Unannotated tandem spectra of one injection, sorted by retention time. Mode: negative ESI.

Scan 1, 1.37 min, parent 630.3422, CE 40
303.2329=100.0
301.7857=83.5
556.3083=71.8
59.0126=49.3
215.2221=31.7
78.9581=25.3
482.7228=24.9
475.3505=23.0
182.8472=22.9
189.9275=20.1

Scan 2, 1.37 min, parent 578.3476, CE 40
279.2325=100.0
301.7866=59.9
504.3097=50.9
59.0128=36.2

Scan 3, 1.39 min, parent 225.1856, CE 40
225.1857=100.0
82.3584=5.4
75.7266=5.2
62.7049=5.1
59.4790=5.0
69.0246=4.9
115.1871=4.9
80.7358=4.7
62.4090=4.5
59.1421=4.3

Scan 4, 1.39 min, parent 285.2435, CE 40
285.2435=100.0
239.2378=50.6
59.0128=17.9
202.9875=15.0
93.9797=8.9
99.0443=8.2

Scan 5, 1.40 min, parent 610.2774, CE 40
303.2325=100.0
528.2717=81.9
78.9580=50.4
301.8033=38.4
488.7524=32.5
259.8109=26.1
324.3084=24.9
485.7547=23.9

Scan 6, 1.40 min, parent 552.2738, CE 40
327.2326=100.0
301.7933=60.7
283.2435=37.2
78.9576=36.8
140.0117=32.3
119.9437=29.9
289.1794=28.7
110.9647=26.8
125.1048=26.3
114.0579=25.2

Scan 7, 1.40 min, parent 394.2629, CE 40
61.9873=100.0
301.7814=35.0
282.2523=29.5
375.7887=26.4
283.0859=25.1
89.1044=24.5

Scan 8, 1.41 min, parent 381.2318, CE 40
381.2317=100.0
96.9590=67.3
301.7833=23.5
189.8576=9.0
79.0325=8.3
115.0580=7.0

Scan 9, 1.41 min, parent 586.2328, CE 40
301.7974=100.0
259.7491=85.6
303.2312=76.1
153.1138=69.0

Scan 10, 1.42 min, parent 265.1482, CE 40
265.1482=100.0
96.9590=96.0
163.4556=6.0
129.9264=6.0
69.5849=5.9
127.2972=5.2
167.3450=4.8
91.5517=4.6
55.6068=4.5

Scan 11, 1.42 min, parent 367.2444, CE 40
301.7824=100.0
82.0502=31.0
190.9747=30.4
276.2550=30.2
118.0080=28.0

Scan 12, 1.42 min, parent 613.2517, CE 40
61.9874=100.0
303.2334=66.9
301.8074=48.9
582.9655=42.7
528.2629=41.1
602.4302=40.3
498.0486=36.6
330.9942=33.7
96.9086=30.9

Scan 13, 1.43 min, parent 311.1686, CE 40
311.1679=100.0
183.0117=42.8
254.3090=6.4
270.8119=6.3

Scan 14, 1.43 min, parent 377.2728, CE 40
301.8066=100.0
215.2396=75.4
193.9538=37.7
202.1163=35.7

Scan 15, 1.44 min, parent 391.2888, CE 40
59.0126=100.0

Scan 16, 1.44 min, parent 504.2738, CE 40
279.2317=100.0
301.7868=33.4
267.6500=12.0
113.7889=11.5
100.9852=11.1
58.2950=10.3

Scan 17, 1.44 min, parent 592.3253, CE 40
279.2339=100.0
301.8027=71.7
212.1037=51.2
235.9217=47.6
352.7158=46.1
115.9198=37.7

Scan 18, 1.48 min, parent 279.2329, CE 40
279.2328=100.0
222.0085=6.4
213.0682=6.3
73.0484=6.1
155.1432=5.6

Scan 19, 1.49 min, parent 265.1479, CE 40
96.9589=100.0
265.1481=97.7
112.8070=6.7
148.6216=5.8
52.1525=5.7
165.3873=5.7
51.0472=5.5

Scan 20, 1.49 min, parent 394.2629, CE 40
61.9873=100.0
301.7831=82.6
101.6062=38.7
285.9229=37.9
237.5775=37.2
87.6568=36.1
97.4268=33.4

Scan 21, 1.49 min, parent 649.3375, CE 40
649.3377=100.0
152.9955=97.5
333.2790=61.7
169.0198=46.3
540.6806=44.7
301.7800=42.3
78.9580=41.4
453.7992=40.0
433.2737=36.4
255.0894=35.8

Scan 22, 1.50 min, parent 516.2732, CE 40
291.2337=100.0
301.7856=40.1
481.4136=34.8
430.7306=34.0
469.3143=30.7
52.9025=29.7
480.9411=29.6

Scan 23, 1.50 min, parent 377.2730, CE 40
301.8108=100.0
252.9893=61.0
301.7730=60.3
84.0050=51.3

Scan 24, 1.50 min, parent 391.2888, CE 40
59.0125=100.0
301.7764=4.7

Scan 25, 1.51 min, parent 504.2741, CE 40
279.2316=100.0
78.9583=20.4
301.7874=17.6
290.0775=11.4
114.1418=10.9

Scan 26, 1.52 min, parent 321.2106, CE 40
96.9589=100.0
321.2104=97.6
273.1341=7.6
304.3055=6.2

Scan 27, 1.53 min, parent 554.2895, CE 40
329.2492=100.0
255.2339=84.0
301.8109=54.7
222.9125=45.8
324.9170=41.4
94.1198=40.1
120.0060=39.4

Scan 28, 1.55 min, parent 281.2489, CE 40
281.2487=100.0
109.0611=0.8

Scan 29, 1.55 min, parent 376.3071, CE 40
59.0126=100.0
301.7937=17.4
70.1007=13.1
90.5854=12.0

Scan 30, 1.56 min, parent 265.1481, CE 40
96.9591=100.0
265.1481=94.8
189.2384=7.3

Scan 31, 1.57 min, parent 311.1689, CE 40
311.1688=100.0
183.0116=41.6
83.9688=6.8

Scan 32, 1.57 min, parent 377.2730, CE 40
301.7966=100.0
59.0127=81.6
68.2444=45.1
96.5989=43.9
208.4439=43.8
192.7108=43.0
57.6050=41.3
84.1266=40.6
52.0656=40.2

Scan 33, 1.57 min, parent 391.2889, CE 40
59.0126=100.0
301.7811=4.8

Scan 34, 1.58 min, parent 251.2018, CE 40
251.2014=100.0
107.4570=9.1
115.9151=8.9
55.3814=8.9
124.6897=8.3
96.5330=8.0
82.7491=7.5

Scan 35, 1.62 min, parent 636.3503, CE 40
59.0125=100.0
141.0157=83.0
301.7940=14.8
633.2741=10.4
238.9514=9.9

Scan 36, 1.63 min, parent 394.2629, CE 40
61.9871=100.0
301.8118=60.4
301.7730=59.7
306.1900=37.5
314.9156=36.0

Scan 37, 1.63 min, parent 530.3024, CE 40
255.2325=100.0
480.3098=56.7
305.2469=35.4
301.7867=32.9
390.2232=30.6
424.9742=30.5
188.0136=29.6
345.8211=29.3
475.8874=28.4
126.0143=27.8

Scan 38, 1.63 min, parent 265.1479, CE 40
265.1476=100.0
96.9590=96.8
209.9231=7.0
67.0800=5.9

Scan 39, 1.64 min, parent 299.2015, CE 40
253.2536=100.0
299.2014=51.0
251.2382=5.0

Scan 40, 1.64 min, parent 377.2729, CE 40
301.7764=100.0
75.9506=35.6
312.0750=35.2
97.1352=34.2
181.1392=30.9

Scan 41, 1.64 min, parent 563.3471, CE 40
281.2499=100.0
301.7909=73.9
506.3258=48.6
351.1752=24.8
433.0344=23.3
61.9010=21.8
61.0818=20.0

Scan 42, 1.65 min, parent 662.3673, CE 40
59.0125=100.0
141.0164=83.7
290.1909=22.2
98.8658=21.6
188.0002=19.7
209.1829=19.0

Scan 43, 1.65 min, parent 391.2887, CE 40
59.0125=100.0

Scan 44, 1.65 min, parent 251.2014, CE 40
251.2017=100.0
59.0129=12.5
154.8993=10.7

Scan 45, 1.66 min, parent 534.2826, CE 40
255.2322=100.0
452.2798=61.4
301.7852=25.2
382.9926=19.2
92.0109=19.2
329.8981=18.1
197.8570=17.2
117.1175=16.1

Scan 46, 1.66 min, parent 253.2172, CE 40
253.2174=100.0
123.1150=3.2
59.0125=3.1
195.1440=2.9
66.0039=2.6

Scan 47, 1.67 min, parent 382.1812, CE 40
99.9247=100.0
382.1838=51.9
161.0164=8.0
115.9199=7.4
291.7340=7.4
126.0761=7.2
128.0467=6.9
322.3387=6.3

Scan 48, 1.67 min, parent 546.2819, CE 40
152.9946=100.0
78.9579=76.0
546.2827=60.8
301.7992=60.5
281.2484=20.7
118.0153=19.3
77.0022=17.3

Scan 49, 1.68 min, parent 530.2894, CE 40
305.2480=100.0
301.7673=31.2
301.8073=30.9
153.9231=18.6
78.9578=14.0

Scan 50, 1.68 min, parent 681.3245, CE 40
599.3185=100.0
152.9948=46.1
301.7887=41.2
283.2635=39.4
78.9578=36.1
433.8732=31.0

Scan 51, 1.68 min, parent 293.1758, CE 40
221.1541=100.0
293.1774=60.5
193.1593=57.0
236.1049=56.2
220.1470=36.9
192.1155=22.5
96.9592=20.9
136.0887=20.9
249.1869=20.6
71.0127=8.0

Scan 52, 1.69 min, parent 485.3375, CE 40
288.2924=100.0
301.7984=16.6
87.0848=15.5
63.0681=14.1
162.8091=13.7
173.8433=13.0

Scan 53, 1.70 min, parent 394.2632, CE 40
61.9873=100.0
301.7910=89.9
126.9848=31.5
135.0863=28.8
64.9450=27.9
150.1717=26.8

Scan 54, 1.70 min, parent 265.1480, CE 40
96.9589=100.0
265.1481=92.9
96.8916=5.9
58.3388=5.3
127.4592=5.3
89.8432=4.8
109.3899=4.6
55.4347=4.6

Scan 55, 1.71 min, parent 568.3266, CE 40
255.2335=100.0
508.3068=38.8
78.9577=22.9
301.7918=13.9
171.7951=10.4
56.9305=9.9
106.8614=9.4

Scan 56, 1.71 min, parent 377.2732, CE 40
301.7811=100.0
357.8907=59.2
247.7279=58.5
87.9731=57.1
125.0820=56.3
303.9226=56.1
166.1498=51.6

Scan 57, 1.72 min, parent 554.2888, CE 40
329.2483=100.0
301.8107=41.4
78.9581=33.9
274.1576=31.5
127.0529=27.8

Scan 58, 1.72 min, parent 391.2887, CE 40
59.0125=100.0

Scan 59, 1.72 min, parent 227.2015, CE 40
227.2013=100.0
50.4120=7.1
74.2808=6.4
108.2200=6.4
66.4831=6.1

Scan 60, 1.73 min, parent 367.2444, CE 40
301.7786=100.0
299.2589=80.2
252.0636=58.4

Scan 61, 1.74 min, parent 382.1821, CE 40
99.9247=100.0
382.1826=75.4
301.7824=15.3
131.8692=7.9
106.9598=7.9

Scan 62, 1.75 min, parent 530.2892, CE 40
305.2489=100.0
78.9578=21.4
525.8178=11.5
140.0100=9.2
452.8489=8.4
137.1253=8.4

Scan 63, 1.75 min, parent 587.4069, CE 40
288.2928=100.0
513.3691=84.9
301.7973=30.0
59.0127=25.6
78.9581=18.5
425.3482=9.2
174.1760=9.0
119.9811=8.7
329.3083=8.4
543.0042=8.2

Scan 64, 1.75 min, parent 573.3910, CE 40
288.2922=100.0
513.3680=87.0
301.7948=18.1
331.7796=11.7

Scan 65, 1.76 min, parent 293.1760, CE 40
221.1543=100.0
236.1048=77.5
193.1590=77.1
293.1776=58.7
220.1469=53.7
192.1149=44.2
136.0887=35.0
249.1859=28.7
96.9589=28.5
118.1579=10.0

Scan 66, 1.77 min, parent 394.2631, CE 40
61.9873=100.0
301.8037=46.4
244.1466=23.8
80.8943=23.6
52.0627=22.3

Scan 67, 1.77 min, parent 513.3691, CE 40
288.2924=100.0
513.3688=33.8
78.9578=18.2
301.8044=8.2
224.0695=5.5

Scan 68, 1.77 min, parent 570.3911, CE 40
513.3696=100.0
288.2925=96.9
301.7997=47.2
67.0402=35.7
421.1270=30.1
53.9015=29.1
76.9240=26.1

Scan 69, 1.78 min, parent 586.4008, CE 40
287.2858=100.0
512.3643=71.4
301.7827=45.4
78.9583=26.7
301.8184=17.7
56.9280=16.7
239.1910=16.6

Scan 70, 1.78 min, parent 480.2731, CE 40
255.2334=100.0
78.9583=23.9
186.8224=18.5
231.9995=15.4

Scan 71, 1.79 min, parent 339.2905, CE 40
339.2896=100.0
301.7951=24.5
183.0122=18.8
191.9097=6.1
179.1821=6.0
51.0045=5.6

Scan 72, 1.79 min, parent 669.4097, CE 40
59.0125=100.0
141.0158=73.7
301.7956=54.1
531.1010=15.9
226.8407=13.8
170.0374=12.0
292.1145=11.7

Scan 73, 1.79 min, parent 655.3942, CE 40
127.0001=100.0
301.7839=29.9
59.0125=27.8
294.7375=23.4

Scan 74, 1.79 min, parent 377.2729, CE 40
301.7932=100.0
368.0654=34.1
97.0933=30.9

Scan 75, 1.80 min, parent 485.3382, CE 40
288.2928=100.0
485.3406=30.2
78.9580=15.2
140.0107=8.1
196.0377=8.1

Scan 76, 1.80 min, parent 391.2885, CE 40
59.0126=100.0
79.9562=6.8

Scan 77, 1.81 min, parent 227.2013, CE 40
227.2013=100.0
57.0333=3.2
104.9817=3.0
69.0832=2.9

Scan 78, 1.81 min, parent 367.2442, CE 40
70.7317=100.0
346.7795=90.4
217.0012=89.7
115.4138=86.2
55.6536=85.1
70.7372=82.1

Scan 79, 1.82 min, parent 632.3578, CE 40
301.7898=100.0
305.2475=91.4
558.3194=44.4
59.0127=29.5
182.9997=26.0
78.9579=23.4
157.0735=22.7

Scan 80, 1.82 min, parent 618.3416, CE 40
305.2487=100.0
558.3204=64.7
301.7768=51.1
86.0235=39.8
354.1371=34.1
112.0681=33.0
206.9851=31.8
123.9357=31.7

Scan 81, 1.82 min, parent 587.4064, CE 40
288.2922=100.0
513.3697=68.2
301.7980=24.7
59.0127=20.1
78.9579=15.2
113.9408=7.8
224.0696=7.8
227.8041=7.3
580.0612=7.3
348.9859=6.7

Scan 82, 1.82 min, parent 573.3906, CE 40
288.2925=100.0
513.3702=69.3
301.7999=33.0
78.9579=11.0
136.8820=9.3
83.0595=8.2

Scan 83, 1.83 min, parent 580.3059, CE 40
281.2487=100.0
506.3242=81.5
78.9578=23.0
59.0129=20.4
355.2647=12.7
301.7785=10.4
301.8133=6.5
224.0686=5.1

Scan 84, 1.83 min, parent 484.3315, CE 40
287.2864=100.0
484.3284=24.0
267.4004=18.1
70.4733=17.4
50.0946=17.3
89.6967=16.9
210.7266=16.5
67.3254=15.0

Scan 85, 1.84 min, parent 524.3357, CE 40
464.3143=100.0
78.9578=61.9
152.9943=35.2
437.2673=14.7
239.2362=14.2
301.7838=12.7
224.0682=12.5
168.0409=9.2
133.0374=6.5
56.9199=6.4

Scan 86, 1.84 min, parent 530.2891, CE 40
305.2481=100.0
301.8103=18.7
78.9579=16.8
301.7725=16.2
140.0101=14.1
474.9878=11.9
197.0242=11.0
167.9526=10.5
52.0809=9.7

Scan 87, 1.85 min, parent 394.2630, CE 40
61.9870=100.0
301.7923=23.7
132.0692=14.1
160.9453=13.0
58.0230=12.3

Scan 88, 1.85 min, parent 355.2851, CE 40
355.2830=100.0
301.7782=36.3
215.2897=14.5
54.8424=14.4
210.5493=13.1
61.9874=13.0
65.5099=12.3

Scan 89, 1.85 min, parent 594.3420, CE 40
281.2490=100.0
301.7917=70.2
78.9579=53.9
534.3205=49.8
594.3497=47.6
283.2641=39.2
238.7530=38.9
424.9737=37.2
588.6715=35.0
92.9293=32.2

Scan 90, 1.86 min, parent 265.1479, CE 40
96.9589=100.0
265.1479=94.9

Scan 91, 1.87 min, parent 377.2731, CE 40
301.7795=100.0
227.2019=51.2
186.1583=40.2
111.9576=38.5

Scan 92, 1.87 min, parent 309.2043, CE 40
227.2011=100.0
96.9591=39.9
59.0127=17.9
301.7918=17.7
309.2033=13.8
62.9732=8.4
64.0352=7.9
87.9839=7.8

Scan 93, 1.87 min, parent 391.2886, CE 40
59.0126=100.0
227.2019=4.8

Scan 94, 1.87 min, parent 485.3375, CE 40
288.2924=100.0
301.8030=20.7
155.1891=15.6
222.0022=14.6
167.8175=13.9

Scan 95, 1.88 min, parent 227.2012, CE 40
227.2013=100.0
215.2301=0.7

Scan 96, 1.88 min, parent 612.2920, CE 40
305.2488=100.0
301.7928=58.6
530.2888=50.9
78.9582=30.2
107.1282=22.6
61.9874=19.4
53.9165=19.1
558.1217=19.1
75.0388=17.6
137.0667=16.0

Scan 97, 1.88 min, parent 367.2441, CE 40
301.7996=100.0
68.0591=64.5
183.9899=54.6
59.9787=54.3
130.9960=49.6

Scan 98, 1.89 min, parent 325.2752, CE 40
325.2747=100.0
183.0120=48.3
279.2700=9.0
238.7814=8.6
301.8030=8.4
75.0079=7.9
55.9297=7.5
71.8960=7.1
99.1271=7.0
53.0333=6.9

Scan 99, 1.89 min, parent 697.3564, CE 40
301.7897=100.0
697.3632=78.1
59.0126=58.5
115.0390=40.2
241.0118=39.3
212.2070=37.7
307.7632=31.0
100.0682=25.7

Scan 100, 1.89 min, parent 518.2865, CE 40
436.2838=100.0
78.9579=77.9
140.0101=19.6
196.0380=19.5
239.2398=18.1
301.7887=17.9
123.9515=14.9
506.8018=12.0
54.0216=11.7
126.9682=11.3

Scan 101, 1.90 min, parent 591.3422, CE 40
281.2479=100.0
301.7781=97.2
339.7208=57.6
483.2714=56.2
97.0418=53.4
238.9168=51.5
298.0617=50.0
52.0490=46.4

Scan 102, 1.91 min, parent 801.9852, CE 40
61.9870=100.0
301.7834=19.4
95.9151=6.1
217.9842=5.9
699.8712=5.5

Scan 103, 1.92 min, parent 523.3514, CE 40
466.3310=100.0
78.9578=50.7
301.8091=30.8
122.5534=28.2
175.4494=26.0
299.6410=25.3
76.4231=24.5
72.1638=23.9
97.1805=23.9
56.7118=22.7

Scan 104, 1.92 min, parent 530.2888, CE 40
305.2494=100.0
78.9578=25.2
530.2916=13.0
140.0107=10.6
301.7832=9.3
242.0431=7.5
216.9464=6.3
198.7833=6.3
125.9106=5.8
63.9285=5.4

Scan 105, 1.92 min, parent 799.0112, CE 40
59.0125=100.0
301.8107=27.1
301.7687=18.2
292.9002=10.1
135.8652=9.0
148.8664=8.5
132.0275=8.1
193.1053=8.1

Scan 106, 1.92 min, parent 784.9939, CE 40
301.7909=100.0
142.1541=47.4
375.7346=46.0
216.9794=45.7
179.1505=45.0
109.9863=44.0
121.0401=43.1
170.2044=43.0
155.9091=42.7

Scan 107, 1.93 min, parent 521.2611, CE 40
436.2836=100.0
78.9579=92.4
301.8037=91.8
61.9872=43.2
239.2380=38.5
521.2632=32.7
140.0111=30.7
228.2661=25.6
196.0378=25.4
363.9294=24.0

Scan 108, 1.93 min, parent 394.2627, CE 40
61.9872=100.0
301.8013=43.7
387.4611=31.4
50.9559=27.0
248.8772=24.8
238.1809=21.3
154.0934=20.3
209.7813=20.1

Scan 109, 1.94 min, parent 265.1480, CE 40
96.9590=100.0
265.1479=86.8
112.3607=4.3
51.2439=4.2
82.3063=4.1

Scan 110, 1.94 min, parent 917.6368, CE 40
436.2839=100.0
78.9578=61.7
301.7959=39.4
196.0362=27.4
437.2791=22.2
130.8655=19.5
185.0232=18.8
322.9788=18.7

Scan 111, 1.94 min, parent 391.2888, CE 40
59.0125=100.0
301.7861=5.5

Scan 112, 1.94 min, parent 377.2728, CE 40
301.7921=100.0
124.9776=30.5
207.7603=27.4
96.1246=25.9

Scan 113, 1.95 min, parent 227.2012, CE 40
227.2014=100.0
127.0850=1.3
144.1725=1.2

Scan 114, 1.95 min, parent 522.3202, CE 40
103.0388=100.0
85.0284=22.8
301.7913=20.3
436.2840=18.9
437.2841=16.9
78.9579=13.9
505.4048=13.3

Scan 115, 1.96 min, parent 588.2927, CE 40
281.2488=100.0
301.7811=40.3
506.2876=37.5
268.0885=13.7
115.0379=12.5
91.0021=12.4
80.0657=11.8

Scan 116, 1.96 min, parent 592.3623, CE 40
173.0820=100.0
592.3658=99.3
216.7686=65.7
450.8688=64.7
152.0720=61.6
499.6611=61.6
408.8532=61.4
264.1246=59.1
83.9011=56.7
126.9682=56.6

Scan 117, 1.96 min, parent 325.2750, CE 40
325.2746=100.0
183.0120=86.3
301.7853=40.5
59.0127=20.3
279.2706=20.2

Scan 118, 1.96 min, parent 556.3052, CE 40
331.2630=100.0
301.7823=46.1
78.9579=39.9
237.7371=25.3
175.7914=20.7

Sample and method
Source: Homo sapiens
Instrument: Thermo Q Exactive HF hybrid Orbitrap
Sample: treatment: mock infection (DMEM only); strain: A549; material: A549 cells; time: 4 days
Dataset: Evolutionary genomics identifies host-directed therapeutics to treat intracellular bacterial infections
